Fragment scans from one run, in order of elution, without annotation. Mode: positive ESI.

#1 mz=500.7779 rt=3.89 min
215.139, 100 | 159.090, 100 | 173.126, 98 | 129.099, 58 | 86.092, 56 | 120.078, 34 | 70.060, 33 | 110.067, 28
216.143, 21 | 254.113, 20 | 136.074, 20 | 298.154, 19 | 84.076, 18 | 197.130, 18

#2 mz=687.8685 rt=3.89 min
687.868, 100 | 345.104, 68 | 86.092, 56 | 230.077, 49 | 480.288, 37 | 120.076, 36 | 229.153, 31 | 187.145, 30
215.138, 28 | 244.090, 26 | 203.116, 22 | 268.139, 20 | 254.060, 20 | 110.069, 19

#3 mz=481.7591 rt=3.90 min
120.077, 100 | 86.093, 54 | 201.123, 43 | 70.060, 34 | 116.068, 30 | 129.100, 29 | 110.067, 18 | 169.135, 18
121.082, 18 | 136.075, 17 | 143.117, 15 | 175.069, 15 | 157.058, 13 | 197.129, 13

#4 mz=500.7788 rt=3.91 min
159.090, 100 | 173.127, 98 | 215.138, 85 | 129.098, 41 | 86.092, 35 | 70.061, 35 | 315.181, 21 | 298.155, 20
254.115, 17 | 170.058, 17 | 131.078, 15 | 486.254, 15 | 185.090, 15 | 302.172, 14

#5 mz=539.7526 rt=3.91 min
188.069, 100 | 235.120, 54 | 345.168, 45 | 86.092, 37 | 136.073, 35 | 70.060, 31 | 120.077, 30 | 159.090, 29
110.068, 27 | 226.119, 22 | 183.148, 21 | 492.222, 20 | 146.059, 19 | 355.166, 19

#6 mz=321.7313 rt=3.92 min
86.092, 100 | 143.116, 65 | 147.111, 47 | 246.181, 30 | 130.084, 30 | 199.179, 29 | 185.164, 19 | 129.099, 18
227.174, 17 | 84.077, 12 | 87.096, 8 | 144.119, 7 | 200.185, 6 | 110.068, 6

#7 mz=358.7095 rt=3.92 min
173.127, 100 | 254.162, 48 | 86.092, 44 | 185.101, 40 | 237.135, 37 | 120.077, 24 | 116.068, 22 | 70.060, 20
195.111, 17 | 259.156, 14 | 174.129, 14 | 128.103, 13 | 113.068, 10 | 115.082, 9

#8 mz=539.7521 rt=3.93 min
188.069, 100 | 345.167, 61 | 235.117, 56 | 136.073, 47 | 86.092, 38 | 70.060, 37 | 159.089, 32 | 120.078, 27
110.067, 27 | 84.039, 24 | 226.119, 21 | 183.147, 21 | 205.097, 20 | 101.067, 20

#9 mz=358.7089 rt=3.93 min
173.127, 100 | 254.161, 49 | 86.092, 43 | 185.103, 37 | 237.135, 33 | 259.156, 17 | 120.078, 15 | 195.111, 15
70.060, 14 | 116.068, 13 | 263.140, 12 | 128.104, 11 | 174.128, 10 | 112.084, 10

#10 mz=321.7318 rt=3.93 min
86.092, 100 | 143.116, 56 | 147.111, 51 | 199.180, 33 | 246.181, 29 | 130.084, 29 | 227.176, 22 | 129.099, 17
185.163, 15 | 84.076, 11 | 87.093, 6 | 213.159, 5 | 228.176, 5 | 200.184, 5

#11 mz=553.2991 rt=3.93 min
201.122, 100 | 86.092, 67 | 297.156, 61 | 129.099, 37 | 325.152, 29 | 120.078, 24 | 113.067, 24 | 229.117, 24
306.145, 23 | 116.066, 22 | 70.060, 22 | 110.069, 18 | 496.364, 17 | 202.125, 15

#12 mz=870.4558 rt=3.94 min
398.169, 100 | 628.332, 70 | 497.238, 46 | 287.135, 31 | 213.088, 27 | 270.108, 25 | 370.173, 22 | 629.332, 22
469.242, 15 | 399.169, 15 | 186.086, 14 | 380.156, 14 | 215.138, 13 | 640.297, 12

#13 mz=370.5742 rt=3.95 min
355.284, 100 | 86.092, 96 | 242.197, 69 | 155.079, 67 | 284.125, 62 | 270.193, 54 | 225.171, 42 | 129.100, 41
157.106, 41 | 70.060, 36 | 218.150, 35 | 112.083, 27 | 147.110, 25 | 84.076, 22

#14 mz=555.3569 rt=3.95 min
297.156, 100 | 86.092, 97 | 129.099, 78 | 555.355, 78 | 496.363, 67 | 218.150, 67 | 147.111, 59 | 130.083, 58
284.125, 46 | 120.078, 42 | 468.367, 40 | 325.153, 39 | 116.068, 33 | 102.051, 31

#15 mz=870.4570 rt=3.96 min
398.168, 100 | 628.331, 94 | 497.238, 45 | 287.135, 30 | 629.335, 26 | 213.087, 20 | 270.111, 20 | 640.296, 19
399.168, 18 | 370.174, 18 | 739.364, 18 | 469.243, 17 | 870.460, 11 | 498.242, 11

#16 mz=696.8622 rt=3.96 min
226.119, 100 | 355.162, 54 | 116.069, 42 | 136.073, 38 | 227.103, 38 | 120.077, 30 | 86.092, 29 | 70.060, 26
324.156, 25 | 341.184, 25 | 198.124, 22 | 215.139, 22 | 565.304, 20 | 187.109, 17

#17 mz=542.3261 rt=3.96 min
86.092, 100 | 229.154, 84 | 129.098, 72 | 70.060, 54 | 185.164, 53 | 120.077, 50 | 227.106, 45 | 188.069, 37
110.067, 32 | 159.087, 29 | 199.107, 26 | 235.119, 25 | 84.077, 25 | 345.168, 25

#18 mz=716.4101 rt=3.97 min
716.409, 100 | 713.372, 38 | 229.155, 17 | 120.079, 16 | 86.092, 15 | 110.067, 14 | 263.140, 14 | 187.109, 12
714.365, 12 | 384.208, 11 | 215.140, 10 | 555.356, 10 | 254.163, 9 | 129.098, 9

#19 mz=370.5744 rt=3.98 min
86.092, 100 | 355.283, 99 | 242.197, 72 | 284.125, 64 | 155.080, 63 | 270.192, 54 | 157.107, 47 | 225.171, 45
70.060, 43 | 112.084, 29 | 129.099, 28 | 147.110, 27 | 218.149, 24 | 183.148, 20

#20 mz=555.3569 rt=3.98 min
86.092, 100 | 496.361, 99 | 147.110, 91 | 129.100, 85 | 555.355, 77 | 130.083, 75 | 218.149, 74 | 297.156, 71
468.367, 57 | 284.125, 54 | 225.171, 46 | 84.076, 46 | 102.051, 40 | 383.278, 39

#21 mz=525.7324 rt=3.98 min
129.099, 100 | 159.089, 83 | 130.062, 74 | 273.135, 62 | 240.134, 60 | 169.075, 40 | 260.198, 37 | 84.076, 33
120.078, 32 | 104.049, 32 | 170.059, 28 | 86.092, 28 | 256.108, 24 | 231.060, 23

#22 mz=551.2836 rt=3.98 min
201.122, 100 | 86.092, 44 | 297.155, 38 | 129.099, 35 | 496.363, 31 | 229.119, 23 | 306.145, 23 | 147.110, 22
166.084, 22 | 120.077, 21 | 468.366, 19 | 284.125, 19 | 218.149, 19 | 155.079, 16

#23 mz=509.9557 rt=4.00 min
129.099, 100 | 386.179, 55 | 86.092, 54 | 84.076, 44 | 201.122, 39 | 226.120, 35 | 120.078, 35 | 186.124, 29
70.061, 25 | 102.051, 22 | 110.068, 19 | 136.073, 18 | 173.127, 18 | 314.190, 17

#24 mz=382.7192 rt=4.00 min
129.100, 100 | 84.076, 41 | 86.092, 41 | 226.122, 30 | 120.077, 30 | 84.040, 29 | 186.123, 26 | 102.051, 26
314.193, 22 | 112.085, 21 | 209.099, 20 | 70.060, 19 | 271.151, 19 | 157.108, 18

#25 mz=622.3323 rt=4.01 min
540.006, 100 | 477.992, 49 | 558.019, 45 | 573.794, 41 | 86.091, 39 | 116.067, 34 | 70.060, 33 | 475.996, 27
120.078, 24 | 455.987, 23 | 574.297, 20 | 393.971, 18 | 173.127, 17 | 226.119, 17

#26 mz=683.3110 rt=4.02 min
229.155, 100 | 244.093, 59 | 327.131, 59 | 588.304, 55 | 120.077, 47 | 318.181, 47 | 345.142, 43 | 233.165, 39
261.162, 34 | 217.081, 33 | 70.060, 27 | 197.126, 26 | 86.092, 26 | 187.106, 22

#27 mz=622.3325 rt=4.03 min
540.009, 100 | 558.017, 42 | 173.128, 39 | 477.988, 39 | 231.098, 33 | 70.060, 32 | 86.092, 31 | 116.068, 31
328.114, 30 | 259.093, 30 | 393.973, 27 | 136.074, 25 | 573.796, 25 | 475.996, 24

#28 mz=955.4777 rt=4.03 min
244.129, 100 | 389.185, 27 | 355.161, 26 | 245.132, 17 | 226.118, 16 | 227.103, 15 | 147.073, 12 | 356.166, 8
470.228, 8 | 261.125, 8 | 325.188, 8 | 136.073, 8 | 632.304, 7 | 86.094, 7

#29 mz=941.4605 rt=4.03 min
741.343, 100 | 211.145, 84 | 503.251, 60 | 183.149, 59 | 374.208, 51 | 742.352, 51 | 293.114, 37 | 531.206, 27
475.258, 22 | 298.177, 21 | 560.274, 19 | 265.118, 19 | 173.129, 19 | 136.074, 18

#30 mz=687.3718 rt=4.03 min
588.302, 100 | 327.132, 57 | 244.093, 52 | 169.131, 51 | 229.155, 46 | 197.127, 46 | 589.306, 45 | 227.103, 40
491.252, 31 | 345.143, 31 | 423.225, 31 | 324.158, 30 | 70.059, 28 | 687.373, 21

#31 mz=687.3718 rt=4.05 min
588.304, 100 | 169.132, 51 | 197.128, 45 | 589.307, 40 | 227.102, 35 | 423.225, 32 | 324.156, 28 | 687.370, 27
491.249, 24 | 70.060, 21 | 326.172, 19 | 229.155, 16 | 86.093, 16 | 120.078, 14

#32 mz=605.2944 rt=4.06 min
263.138, 100 | 230.076, 70 | 136.072, 50 | 86.092, 37 | 129.099, 33 | 120.077, 31 | 110.066, 27 | 70.060, 21
229.119, 20 | 229.153, 19 | 185.057, 16 | 215.139, 14 | 202.082, 12 | 247.143, 12

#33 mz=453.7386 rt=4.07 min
120.078, 100 | 451.231, 69 | 86.092, 66 | 417.247, 41 | 230.077, 35 | 202.082, 32 | 271.176, 32 | 304.162, 29
249.124, 26 | 185.055, 25 | 175.119, 24 | 452.234, 21 | 269.124, 20 | 143.044, 20

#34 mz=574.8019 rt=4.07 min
120.078, 100 | 86.091, 94 | 166.085, 62 | 70.060, 62 | 484.328, 49 | 516.240, 36 | 502.774, 36 | 159.088, 34
370.176, 33 | 406.235, 30 | 185.092, 28 | 129.100, 28 | 201.124, 28 | 212.102, 25

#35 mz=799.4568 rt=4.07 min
300.155, 100 | 399.225, 71 | 187.106, 33 | 613.355, 23 | 512.310, 21 | 187.070, 19 | 86.092, 18 | 288.158, 14
400.229, 14 | 301.158, 12 | 401.206, 12 | 500.272, 12 | 215.138, 11 | 314.213, 10

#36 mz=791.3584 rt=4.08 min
159.089, 100 | 531.256, 85 | 373.177, 68 | 286.139, 55 | 86.092, 50 | 302.113, 48 | 274.119, 38 | 402.169, 36
791.362, 35 | 541.241, 35 | 246.122, 32 | 355.163, 32 | 419.196, 32 | 389.146, 31

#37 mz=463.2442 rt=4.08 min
235.110, 100 | 86.093, 53 | 120.078, 47 | 136.074, 39 | 110.067, 25 | 132.098, 22 | 70.060, 19 | 215.138, 17
197.127, 16 | 263.103, 14 | 175.084, 14 | 236.110, 13 | 207.124, 13 | 187.144, 11

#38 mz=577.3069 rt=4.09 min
120.077, 100 | 86.092, 97 | 70.060, 70 | 166.085, 55 | 129.100, 54 | 157.095, 39 | 516.242, 37 | 84.076, 36
307.151, 35 | 185.092, 34 | 240.135, 34 | 370.174, 31 | 145.059, 28 | 117.062, 28

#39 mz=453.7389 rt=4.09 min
120.078, 100 | 451.232, 87 | 86.092, 62 | 417.246, 46 | 230.077, 44 | 202.082, 43 | 271.176, 37 | 304.163, 36
201.123, 34 | 249.124, 32 | 185.055, 32 | 175.118, 31 | 184.070, 29 | 288.204, 27

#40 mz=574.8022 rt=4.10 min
86.092, 100 | 120.078, 93 | 166.084, 60 | 70.060, 47 | 129.099, 38 | 406.238, 31 | 157.095, 30 | 516.244, 29
370.174, 28 | 307.151, 27 | 185.090, 27 | 259.140, 25 | 159.091, 21 | 242.113, 20

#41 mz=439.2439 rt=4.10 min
201.123, 100 | 120.078, 42 | 86.092, 37 | 156.100, 20 | 147.111, 18 | 234.123, 18 | 243.110, 18 | 141.100, 16
130.084, 15 | 226.083, 12 | 260.196, 12 | 183.112, 11 | 129.099, 11 | 225.097, 10

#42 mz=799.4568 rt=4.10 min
300.156, 100 | 399.225, 77 | 187.107, 36 | 512.307, 22 | 613.357, 20 | 86.093, 17 | 187.070, 17 | 301.160, 16
401.206, 14 | 272.161, 14 | 400.229, 13 | 288.155, 13 | 500.273, 12 | 213.160, 9

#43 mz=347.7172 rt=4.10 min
251.151, 100 | 110.068, 84 | 223.155, 74 | 86.092, 62 | 178.132, 24 | 344.173, 19 | 132.099, 17 | 252.154, 16
302.163, 15 | 233.139, 12 | 268.177, 12 | 224.159, 11 | 84.040, 8 | 138.063, 7

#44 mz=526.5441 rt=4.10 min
86.092, 100 | 120.078, 76 | 116.066, 48 | 129.099, 46 | 234.124, 40 | 161.090, 30 | 172.068, 26 | 201.125, 26
262.114, 25 | 84.076, 25 | 143.116, 23 | 110.067, 22 | 285.154, 21 | 136.074, 20

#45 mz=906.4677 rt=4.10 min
906.468, 100 | 793.382, 15 | 677.397, 12 | 343.163, 9 | 230.077, 9 | 794.387, 5 | 678.401, 4 | 564.318, 4
120.078, 4 | 889.440, 4 | 288.205, 3 | 86.092, 3 | 271.177, 3 | 565.316, 2

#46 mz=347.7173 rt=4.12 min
110.068, 100 | 251.150, 87 | 223.156, 72 | 86.092, 70 | 344.174, 30 | 302.161, 26 | 178.133, 24 | 233.139, 15
132.100, 14 | 252.155, 13 | 268.177, 12 | 224.157, 11 | 84.039, 11 | 206.133, 7

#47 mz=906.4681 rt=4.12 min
906.469, 100 | 230.077, 16 | 793.387, 15 | 677.397, 14 | 343.162, 10 | 794.393, 7 | 564.312, 7 | 288.206, 6
86.091, 6 | 120.077, 6 | 678.397, 5 | 315.166, 5 | 344.167, 4 | 277.119, 3

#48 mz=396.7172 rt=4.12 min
201.122, 100 | 120.078, 66 | 86.091, 35 | 156.101, 32 | 249.125, 22 | 175.118, 20 | 141.099, 20 | 271.176, 18
304.164, 16 | 277.117, 15 | 202.124, 10 | 288.202, 10 | 251.116, 10 | 229.155, 8

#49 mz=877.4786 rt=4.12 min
877.479, 100 | 618.288, 37 | 357.177, 31 | 471.220, 29 | 201.124, 21 | 243.107, 20 | 120.079, 19 | 407.196, 18
355.165, 17 | 229.118, 16 | 407.268, 16 | 226.120, 15 | 390.176, 14 | 521.300, 14

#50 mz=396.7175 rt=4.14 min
201.123, 100 | 120.078, 75 | 86.093, 36 | 156.100, 35 | 175.119, 20 | 304.163, 18 | 271.177, 18 | 249.124, 17
141.101, 17 | 88.035, 11 | 202.126, 11 | 269.124, 11 | 288.207, 9 | 183.112, 9

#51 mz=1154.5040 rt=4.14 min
833.367, 100 | 1035.447, 55 | 964.408, 52 | 1154.503, 51 | 576.266, 47 | 300.154, 42 | 704.331, 39 | 258.108, 32
834.372, 31 | 579.247, 30 | 204.086, 27 | 1036.458, 21 | 705.335, 20 | 389.151, 20

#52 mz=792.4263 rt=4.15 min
792.426, 100 | 679.341, 27 | 120.078, 19 | 229.117, 16 | 136.073, 11 | 129.098, 10 | 86.092, 10 | 70.059, 10
475.129, 8 | 564.311, 8 | 201.122, 8 | 159.089, 8 | 677.399, 7 | 277.119, 7

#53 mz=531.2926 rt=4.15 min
215.138, 100 | 120.078, 74 | 86.092, 37 | 70.060, 31 | 159.090, 31 | 216.144, 22 | 143.116, 17 | 314.147, 16
459.231, 13 | 129.099, 12 | 110.069, 11 | 442.208, 11 | 84.039, 10 | 300.157, 10

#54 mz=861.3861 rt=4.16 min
861.386, 100 | 159.090, 27 | 136.073, 23 | 120.078, 22 | 86.092, 21 | 70.060, 11 | 130.062, 11 | 854.387, 9
112.084, 7 | 856.880, 6 | 854.138, 6 | 854.637, 6 | 856.637, 6 | 854.892, 5

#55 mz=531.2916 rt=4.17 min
215.138, 100 | 120.078, 59 | 70.060, 30 | 86.092, 19 | 459.233, 14 | 314.150, 14 | 84.040, 12 | 331.171, 10
101.066, 10 | 442.203, 10 | 159.092, 10 | 216.141, 9 | 143.114, 7 | 110.069, 6

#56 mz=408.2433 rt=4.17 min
254.160, 100 | 86.092, 54 | 367.247, 46 | 70.060, 45 | 237.133, 37 | 373.236, 32 | 401.232, 30 | 185.099, 27
120.078, 27 | 129.101, 26 | 302.171, 23 | 384.205, 17 | 195.113, 14 | 212.140, 14

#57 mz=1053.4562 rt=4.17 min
300.157, 100 | 833.368, 91 | 258.108, 61 | 704.325, 53 | 1053.455, 52 | 576.270, 36 | 478.199, 35 | 447.223, 33
834.370, 32 | 419.231, 31 | 460.187, 31 | 387.149, 31 | 964.414, 30 | 235.107, 29

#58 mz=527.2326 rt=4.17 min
215.138, 100 | 120.078, 98 | 86.092, 59 | 70.060, 47 | 84.040, 40 | 235.108, 39 | 300.156, 35 | 157.132, 33
102.052, 29 | 104.049, 29 | 101.067, 23 | 263.102, 22 | 183.148, 21 | 185.126, 19

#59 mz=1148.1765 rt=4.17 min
1148.177, 100 | 1142.501, 13 | 1142.171, 12 | 1142.836, 10 | 1143.174, 9 | 1141.825, 9 | 1133.504, 7 | 1134.175, 7
1136.509, 6 | 1136.848, 6 | 1133.840, 6 | 1143.501, 4 | 1133.171, 4 | 1137.186, 4

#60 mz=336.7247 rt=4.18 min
299.219, 100 | 86.092, 51 | 214.130, 28 | 169.106, 22 | 327.212, 20 | 326.231, 18 | 300.223, 17 | 155.079, 15
282.194, 14 | 74.056, 14 | 132.100, 13 | 197.103, 11 | 70.062, 11 | 112.082, 10

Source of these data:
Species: Homo sapiens
Acquired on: maXis
Material: sputum
Method: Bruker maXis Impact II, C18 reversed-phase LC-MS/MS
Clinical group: cystic fibrosis
Extract: ethyl acetate and methanol
Data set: Longitudinal CF Sputum Samples
Tags: Cystic Fibrosis
Accession: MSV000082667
